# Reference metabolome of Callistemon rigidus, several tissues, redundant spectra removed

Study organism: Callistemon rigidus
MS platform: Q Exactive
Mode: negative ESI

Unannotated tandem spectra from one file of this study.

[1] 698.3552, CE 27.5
[61.988, 100.0%]

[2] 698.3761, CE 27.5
[61.988, 100.0%]

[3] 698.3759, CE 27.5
[61.988, 100.0%]

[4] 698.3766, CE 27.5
[61.988, 100.0%]

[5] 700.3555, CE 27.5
[209.118, 100.0%];[211.134, 67.9%]
[61.988, 19.1%];[227.129, 15.0%]
[253.093, 8.4%];[210.122, 7.3%]
[59.014, 5.8%];[212.137, 5.2%]
[183.139, 5.0%];[71.014, 4.3%]
[83.050, 4.1%]

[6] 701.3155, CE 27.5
[701.315, 100.0%];[115.921, 56.9%]
[99.926, 45.7%];[537.270, 4.2%]
[116.929, 4.0%];[61.988, 3.6%]
[100.926, 3.2%];[116.921, 3.0%]
[145.030, 2.5%]

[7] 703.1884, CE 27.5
[315.015, 100.0%];[299.991, 80.6%]
[703.182, 11.4%];[316.018, 9.4%]
[300.995, 6.4%];[270.989, 4.8%]
[298.984, 4.8%]

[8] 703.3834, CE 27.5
[61.988, 100.0%];[223.061, 38.4%]
[181.086, 13.3%];[221.045, 6.6%]
[613.166, 5.8%];[209.081, 5.2%]
[554.635, 5.0%];[363.991, 4.9%]
[403.421, 4.7%]

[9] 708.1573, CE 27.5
[169.014, 100.0%];[125.025, 56.5%]
[457.077, 8.8%];[206.082, 7.3%]
[164.072, 5.1%];[305.067, 5.1%]

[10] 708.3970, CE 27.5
[503.338, 100.0%];[504.342, 16.5%]
[169.014, 12.6%];[125.025, 10.0%]
[485.327, 5.3%];[708.398, 4.2%]

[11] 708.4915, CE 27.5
[61.988, 100.0%]

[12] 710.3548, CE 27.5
[61.988, 100.0%];[647.359, 52.5%]
[135.045, 28.8%];[161.025, 26.3%]
[179.035, 22.8%];[648.363, 14.2%]
[133.030, 10.1%]
